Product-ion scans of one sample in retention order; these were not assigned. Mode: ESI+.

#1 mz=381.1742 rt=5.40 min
121.0647	6
121.0978	7
123.0416	10
123.0785	9
123.1152	8
135.0794	7
147.0443	5
151.0731	5
179.0646	6
179.1071	7
185.1326	7
211.1135	8
227.1047	5
237.1108	7
239.1105	7
251.1275	6
253.1205	7
265.1198	13
269.1534	7
270.1577	7
271.1317	5
283.1715	7
293.1203	5
297.1501	9
309.1827	12
311.1654	100
312.1710	17
337.1840	26
338.1495	9
338.1845	6
339.1585	47
353.1714	14
354.1822	7
366.1485	5
379.1740	5
381.1707	26

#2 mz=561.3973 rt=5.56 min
95.0478	6
97.0600	4
101.0613	4
109.0632	6
121.0833	4
123.0773	4
137.0587	10
147.1160	4
169.0865	4
177.0907	3
179.0696	5
179.1062	5
181.0828	5
191.1167	3
193.0013	3
197.0793	6
209.0773	7
213.0768	3
223.0953	4
235.0913	5
235.1344	5
237.1090	4
239.0879	5
255.1189	8
277.1833	5
281.1358	4
283.1132	4
291.1615	4
309.1655	3
317.2020	5
329.1570	4
335.1783	4
471.3655	4
505.2845	5
559.3033	7
561.3980	100

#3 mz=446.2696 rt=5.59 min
107.0850	3
109.0638	4
111.0821	3
119.0846	4
121.1000	3
123.0797	9
127.0759	4
131.0689	4
137.0605	6
145.1049	4
167.0864	3
167.1074	4
169.0860	4
183.0662	3
193.0492	6
197.0759	10
201.0865	3
211.0569	5
237.1090	6
239.0524	4
239.1173	4
389.2965	6
431.3123	4
443.3346	100
444.3394	46

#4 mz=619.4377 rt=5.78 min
123.0420	12
137.0565	7
137.0963	4
151.0744	3
151.1126	3
169.0832	3
181.0851	4
191.0655	3
209.0784	7
221.1182	3
223.0964	4
237.1098	6
251.1286	3
255.1216	6
267.1164	3
283.1198	4
305.1394	3
307.1559	4
311.1513	4
319.1814	5
327.1497	4
329.1617	7
341.1595	4
353.9533	3
365.1906	4
367.1712	3
388.2424	4
393.9652	4
455.9877	6
475.9968	4
477.9865	8
540.0057	32
558.0134	11
617.3746	5
617.4341	4
619.4390	100

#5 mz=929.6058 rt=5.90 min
111.0815	5
123.0411	14
123.0814	7
137.0561	11
181.0839	10
191.1029	6
195.0981	8
197.0768	11
209.0779	7
211.0939	6
223.0962	6
237.1113	11
253.1075	7
255.1195	12
284.1171	5
293.1386	5
309.1607	6
325.1640	7
355.1710	5
409.2107	5
443.2188	6
473.2347	11
474.2804	50
475.2234	5
475.2853	21
476.2955	100
477.2319	6
477.3047	35
479.2205	10
483.2582	7
487.2253	6
497.2313	6
543.3262	7
544.3422	5
561.3489	5
927.5090	5

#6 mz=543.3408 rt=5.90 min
123.0409	14
123.0805	4
137.0567	4
166.0898	3
179.0671	3
181.0840	8
183.0631	3
183.1064	3
193.0849	8
195.0989	7
209.0788	5
223.0934	10
237.1083	7
237.1521	4
249.1069	4
253.1037	4
253.1396	4
255.1158	5
267.1209	5
278.1404	3
279.1544	5
283.1145	4
295.1528	3
311.1426	7
325.1685	3
407.2412	100
408.2437	19
409.2411	4
541.2753	4
543.3416	27

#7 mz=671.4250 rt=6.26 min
123.0411	2
137.0571	3
151.0728	2
179.0659	1
181.0844	2
183.0615	1
209.0803	1
223.0975	1
360.2155	42
361.2183	8
407.2413	41
408.2446	9
409.2472	2
615.3634	6
616.3680	2
669.4102	2
671.4248	100

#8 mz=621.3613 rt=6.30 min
123.0421	3
123.0822	2
137.0569	1
153.0910	1
181.0818	2
195.0979	2
209.0796	1
221.1178	1
237.1113	1
251.1281	1
265.1077	1
267.1270	1
279.1545	1
295.1158	1
297.1360	1
313.1669	2
320.1557	1
323.1487	2
329.1612	1
339.1398	1
393.9747	2
407.2020	1
477.9935	3
519.2888	3
521.3112	6
522.3095	3
540.0102	6
558.0153	2
559.4413	1
565.2928	2
566.3170	1
618.3596	1
618.4729	1
619.3006	1
619.4333	4
621.3625	100

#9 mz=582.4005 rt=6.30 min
136.0752	7
141.0538	4
169.0490	19
179.0334	5
190.1238	5
202.1221	15
203.1082	8
204.1064	3
204.1383	28
220.1335	8
230.1173	74
231.1203	13
232.1331	100
233.1368	17
248.1281	21
258.1116	16
260.1279	10
266.1385	6
276.1234	79
277.1269	14
278.1385	8
294.1340	27
295.1388	5
302.1028	6
304.1185	36
305.1213	7
322.1293	52
323.1321	11
332.1872	7
378.1910	8

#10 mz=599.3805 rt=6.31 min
123.0419	17
136.0734	9
169.0494	27
197.0782	9
202.1231	10
203.1061	9
204.1382	18
209.0798	12
223.0956	11
230.1180	66
232.1343	87
233.1368	16
248.1289	19
255.1207	9
258.1107	13
260.1254	13
276.1229	100
277.1261	18
278.1394	18
294.1339	37
295.1440	10
302.1031	17
304.1173	37
305.1220	9
322.1292	94
323.1303	24
331.1572	21
341.1525	9
378.1904	15
379.1930	9
390.2233	20
409.2167	8
546.3043	48
548.3201	54
596.3807	9
597.3334	10

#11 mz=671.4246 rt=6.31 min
123.0404	10
123.0798	8
137.0573	13
153.0532	6
163.0694	7
179.0677	7
183.0595	6
195.0982	9
197.0793	6
209.0784	7
221.1138	6
223.0940	9
237.1111	8
253.1432	6
271.0595	22
295.1547	8
329.1606	8
339.1463	8
341.1555	7
351.1797	8
353.1566	7
360.2142	73
361.2199	14
369.1532	6
375.1887	12
376.1924	8
385.1882	7
397.1847	6
407.2419	82
408.2455	20
443.2052	16
449.2649	12
450.2685	27
524.3435	8
604.3844	6
671.4245	100

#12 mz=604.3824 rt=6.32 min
546.3038	10
547.3060	3
548.3197	9
602.3669	94
604.3823	100

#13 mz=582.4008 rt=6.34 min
123.0423	14
137.0563	8
163.0713	5
169.0493	7
179.0331	15
195.0969	5
197.0768	6
202.1253	5
206.0817	9
209.0779	13
211.0948	5
228.1042	6
230.1175	100
231.1221	21
232.1320	15
248.1280	9
249.1117	10
251.1272	6
253.1412	5
260.0940	13
274.1095	16
275.1119	5
276.1234	43
277.1254	10
279.1229	6
281.1385	5
292.1194	6
294.1358	6
295.1530	10
302.1022	32
304.1203	5
320.1144	8
322.1274	10
323.1454	5
332.1860	12
376.1742	6

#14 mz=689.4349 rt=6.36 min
123.0415	8
137.0567	2
164.0804	3
165.0519	3
169.0484	2
179.0673	2
181.0854	3
195.0966	3
197.0806	4
209.0793	3
223.0963	3
236.1278	3
237.0992	3
251.1048	3
253.1081	2
255.1203	3
267.1197	3
269.1353	3
279.0997	5
295.1481	2
307.0993	6
313.1622	3
325.1778	5
329.1574	5
353.1748	8
357.1512	2
369.1927	3
381.1706	2
385.1819	2
387.1960	3
472.2735	2
517.3212	5
633.3735	10
686.4449	4
687.4861	2
689.4351	100

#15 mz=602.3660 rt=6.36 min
123.0411	9
137.0552	8
151.0724	11
165.0520	6
165.0907	5
183.0606	7
193.0839	9
195.1021	9
197.0770	12
209.0802	15
223.0943	8
237.0937	7
239.1228	8
251.1023	13
252.1237	6
255.1206	16
267.1224	8
271.1147	7
279.1049	12
279.1538	7
285.0783	7
293.1727	5
295.1528	10
297.1308	6
307.0959	9
313.1644	9
329.1560	19
341.1636	7
353.1742	16
543.4460	5
546.3032	9
547.3127	6
548.3207	12
599.4253	6
600.4621	6
602.3678	100

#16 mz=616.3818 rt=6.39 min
123.0414	1
137.0556	1
181.0822	1
195.0995	1
197.0756	1
223.0937	1
255.1188	1
290.1390	1
313.1628	1
329.1571	1
486.2463	1
560.3190	7
561.3238	3
562.3339	4
563.3374	1
616.3824	100

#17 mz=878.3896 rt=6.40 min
123.0407	4
137.0576	3
223.0940	3
237.1087	5
349.2597	4
365.1587	6
365.1958	9
367.1722	15
369.1570	4
369.1893	17
370.1926	3
535.3254	100
536.3279	29
537.3319	7
616.3853	4
618.3973	3

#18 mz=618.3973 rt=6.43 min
105.0331	1
123.0419	2
137.0564	1
195.0998	1
197.0769	2
209.0788	2
237.1078	1
239.0887	1
255.1187	1
267.1221	1
279.1564	1
283.1133	1
295.0989	2
311.1498	1
313.1609	1
329.1557	2
345.1449	1
369.1737	1
477.9909	1
506.2752	1
540.0056	2
560.3176	4
561.3155	1
562.3313	7
563.3377	2
615.4587	1
616.3813	32
618.3976	100

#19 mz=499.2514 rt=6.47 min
109.1016	18
121.0622	22
123.0414	100
123.0805	21
137.0589	58
137.0947	19
139.0741	27
163.0717	21
177.0864	35
179.0672	26
179.1032	47
181.0842	72
193.0822	29
195.0670	17
195.0996	58
197.0789	29
209.0782	38
209.1119	18
221.1152	26
223.0932	30
235.1311	31
237.1089	63
251.1247	19
253.1034	30
253.1358	26
255.1202	44
267.1204	21
269.1343	20
279.1226	17
295.1526	27
297.1272	20
309.1689	41
311.1662	18
369.1900	20
497.2726	17
499.2446	30

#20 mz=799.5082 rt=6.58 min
123.0427	2
137.0567	3
151.0733	2
181.0832	3
184.0726	1
195.0970	2
197.0788	2
209.0767	2
223.0955	1
237.1120	1
251.1250	1
253.1067	2
255.1177	1
265.1035	1
267.1247	1
279.1571	12
280.1614	2
341.1561	1
360.2161	3
399.1963	2
407.2419	7
408.2443	3
425.2100	1
441.2151	1
488.3011	3
489.3060	1
504.2791	1
577.3429	2
578.3561	1
652.4282	1
663.4081	17
664.4111	6
665.4052	2
743.4433	2
797.4969	3
799.5081	100

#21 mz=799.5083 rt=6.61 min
123.0402	3
137.0564	2
151.0730	3
219.1243	3
237.1102	2
266.1500	2
279.1566	8
280.1569	2
360.2149	2
407.2407	46
408.2441	9
409.2528	2
488.2981	34
489.3030	9
663.4075	12
664.4149	6
743.4446	2
799.5081	100

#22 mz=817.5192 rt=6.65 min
123.0412	1
123.0803	1
137.0573	2
181.0838	1
195.0988	1
197.0784	1
211.0966	1
223.0943	1
251.1271	1
253.1004	1
255.1207	1
267.1222	1
269.1410	1
279.1579	1
311.1453	1
325.1639	1
369.1891	1
383.1687	1
385.1848	1
397.1785	1
415.2010	1
441.2106	1
481.2441	1
645.4051	1
646.4099	1
730.4492	1
732.4678	2
733.4680	1
761.4580	3
762.4570	1
814.5314	1
817.5193	100

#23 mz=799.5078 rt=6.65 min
123.0428	32
123.0793	10
137.0574	14
139.0741	9
179.0692	12
179.1065	9
184.0729	15
195.1012	11
197.0811	20
209.0795	13
221.1131	9
223.0962	13
237.1087	14
251.0845	12
253.1042	19
255.1220	21
281.1332	12
295.1534	11
309.1672	13
313.1567	9
402.2126	10
407.2399	39
408.2439	10
429.1993	26
430.2065	13
488.2970	28
503.2761	24
504.2768	28
577.3468	23
578.3538	57
579.3622	19
652.4282	17
663.4026	14
732.4580	15
733.4749	14
799.5074	100

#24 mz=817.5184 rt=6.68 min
123.0419	4
137.0568	3
177.0880	2
178.0951	1
179.0684	1
181.0830	2
193.0852	2
195.0988	2
197.0800	3
209.0801	4
211.0954	2
223.0955	3
237.1101	2
253.1024	2
253.1436	2
255.1200	3
263.1287	1
267.1206	2
269.1375	2
283.1153	2
295.1522	2
341.1544	2
367.1721	2
413.1852	2
427.2014	2
443.2253	2
459.2168	2
461.2349	2
501.2773	2
651.4077	1
761.4591	3
762.4532	1
814.5303	5
815.4230	2
815.5474	2
817.5181	100

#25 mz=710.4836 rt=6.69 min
123.0393	30
125.0205	19
137.0557	21
181.0837	33
209.0809	33
223.0926	40
235.1312	19
237.1098	33
251.0574	22
253.1043	25
255.1242	34
256.1330	48
260.0923	35
279.1574	20
284.1270	100
285.1331	21
302.1372	46
304.1525	21
312.1224	21
325.1628	21
328.1180	22
329.1565	21
330.1318	59
330.2060	23
331.1367	18
346.1276	21
348.1399	23
358.1319	20
358.2026	61
374.1253	61
376.1406	51
386.1963	72
387.1976	29
460.2676	32
708.2162	26
708.4378	19

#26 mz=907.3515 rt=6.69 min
123.0412	38
137.0559	19
138.0636	18
181.0843	36
195.0999	31
197.0766	37
207.0943	22
209.0785	31
221.1145	23
222.1204	18
251.1245	19
253.1404	24
255.1192	23
267.1216	19
269.1350	20
271.1176	22
293.1353	18
329.1584	24
353.1931	25
363.1790	16
369.1894	26
407.2422	29
415.1897	24
425.2106	17
455.2329	18
457.2063	19
459.2220	17
471.2172	20
473.2328	18
499.2501	23
560.3924	33
651.4121	63
652.4097	18
904.5541	20
905.5114	22
907.3581	100

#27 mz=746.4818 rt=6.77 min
123.0407	5
137.0571	4
181.0833	5
197.0792	3
237.1098	3
255.1210	4
387.2001	4
663.4089	6
688.4042	5
690.4232	4
744.4672	100
746.4822	71

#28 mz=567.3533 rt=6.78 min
123.0416	39
137.0562	23
159.0823	20
173.0593	23
181.0818	24
187.0743	72
191.0698	16
193.0814	22
195.0974	20
205.0852	19
209.0770	19
215.0707	100
216.0714	19
217.0870	17
219.0655	16
223.0955	16
233.0803	65
235.0983	15
237.1091	27
243.0666	32
249.1095	16
253.1056	20
261.0737	35
261.1506	34
275.1251	18
279.0868	21
289.1435	92
290.1466	20
295.1505	33
307.1518	22
317.1382	54
323.1447	18
325.1623	19
335.1525	20
363.2156	23
391.2142	16

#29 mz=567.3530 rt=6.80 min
123.0409	53
159.0806	16
173.0581	18
179.0660	15
181.0834	29
187.0777	43
193.0816	23
195.0997	29
197.0784	16
205.0858	16
209.0779	23
215.0698	79
223.0932	15
233.0818	45
237.1109	21
243.0653	20
248.1248	24
253.1066	20
255.1207	16
261.0759	29
261.1503	23
266.1390	17
267.1220	36
275.1253	19
279.1215	19
279.1567	15
289.1433	100
290.1462	18
295.1483	23
307.1526	17
309.1301	14
317.1374	46
323.1466	17
325.1612	23
363.2166	14
391.2136	15

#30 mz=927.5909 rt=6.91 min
91.0388	1
123.0401	2
137.0560	1
151.0730	3
181.0829	1
193.0824	1
195.0981	1
197.0753	1
209.0802	1
219.1226	4
220.1249	1
239.0891	1
255.1174	1
266.1477	4
267.1195	1
267.1516	1
279.1560	3
280.1590	1
281.0988	1
295.1466	1
311.1404	1
323.1501	1
347.2068	4
360.2114	3
407.2394	17
408.2440	5
455.2251	1
473.2286	1
488.2927	1
616.3815	16
617.3839	6
618.3853	1
663.4102	4
664.4069	1
925.6100	1
927.5903	100

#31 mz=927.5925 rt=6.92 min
91.0376	1
123.0410	2
137.0578	1
138.0632	2
151.0726	4
163.0545	1
166.0958	1
179.0669	1
181.0857	2
195.1028	1
197.0796	2
209.0798	1
219.1230	6
223.0946	1
235.1295	1
237.1101	1
251.1243	1
255.1197	1
266.1521	3
279.1570	5
291.1445	1
295.1503	1
347.2070	3
348.2120	1
360.2164	1
407.2405	24
408.2443	5
488.2970	1
616.3817	20
617.3857	8
618.3845	2
663.4095	5
664.4084	2
871.5350	1
925.6362	1
927.5927	100

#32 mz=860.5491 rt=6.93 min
804.4866	2
805.4935	1
858.5342	8
860.5508	100

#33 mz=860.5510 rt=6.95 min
804.4879	3
805.4908	1
858.5346	10
860.5510	100

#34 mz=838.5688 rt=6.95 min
310.1441	10
328.1539	8
330.1724	6
338.1393	20
339.1404	7
340.1544	8
356.1509	37
357.1501	8
358.1631	7
366.1349	6
374.1606	22
375.1645	6
384.1437	62
385.1487	10
402.1555	100
403.1580	25
404.1683	8
412.2121	16
420.1659	34
421.1673	9
430.1496	21
430.2218	8
440.2050	19
448.1612	46
449.1630	13
458.2189	43
459.2210	13
476.2291	10
504.2212	24
505.2263	6
514.2804	34
515.2838	10
532.2919	11
578.2953	8
588.3510	7
634.3596	9

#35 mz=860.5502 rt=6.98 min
802.4713	2
804.4864	3
805.4910	2
858.5355	49
860.5495	100

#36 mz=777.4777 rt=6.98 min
123.0407	3
137.0579	2
181.0819	1
183.0612	1
193.0868	1
195.0989	1
197.0793	1
209.0799	2
211.0945	2
223.0931	1
237.1100	2
249.1116	1
253.1020	1
255.1188	1
267.1221	1
269.1359	1
271.1169	1
295.1182	1
297.1308	1
307.1524	1
327.1420	1
329.1578	1
367.1053	1
385.1818	1
387.2021	1
399.2039	1
403.1979	1
471.2190	1
649.3624	1
721.4126	6
722.4164	2
723.4281	9
724.4308	3
774.5131	5
775.5166	3
777.4772	100

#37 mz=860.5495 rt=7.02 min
123.0416	2
137.0576	2
181.0827	1
193.0815	1
195.0982	1
197.0795	1
209.0764	1
211.0922	1
237.1069	1
251.1264	1
255.1183	1
267.1193	1
313.1603	1
329.1604	1
337.1666	1
369.1521	1
369.1885	1
387.1993	1
415.1785	3
416.1781	1
441.2093	1
443.2220	1
471.2391	4
472.2379	1
473.2355	1
483.2531	1
527.3057	3
564.2316	1
583.3604	1
730.4041	1
731.4068	1
804.4881	3
805.4904	1
857.5944	1
858.5351	14
860.5500	100

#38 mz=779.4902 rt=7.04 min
721.4139	3
722.4140	1
723.4256	4
724.4313	2
777.4748	36
779.4906	100

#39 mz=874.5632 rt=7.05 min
872.5483	85
874.5629	100

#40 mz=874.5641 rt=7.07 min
816.4875	3
818.4974	3
872.5494	91
874.5635	100

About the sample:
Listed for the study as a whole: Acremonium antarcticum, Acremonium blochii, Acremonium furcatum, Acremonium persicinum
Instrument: impact HD
Preparation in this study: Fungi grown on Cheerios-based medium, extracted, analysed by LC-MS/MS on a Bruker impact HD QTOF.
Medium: Cheerios-based medium
Method: LC-MS/MS, Bruker impact HD
Data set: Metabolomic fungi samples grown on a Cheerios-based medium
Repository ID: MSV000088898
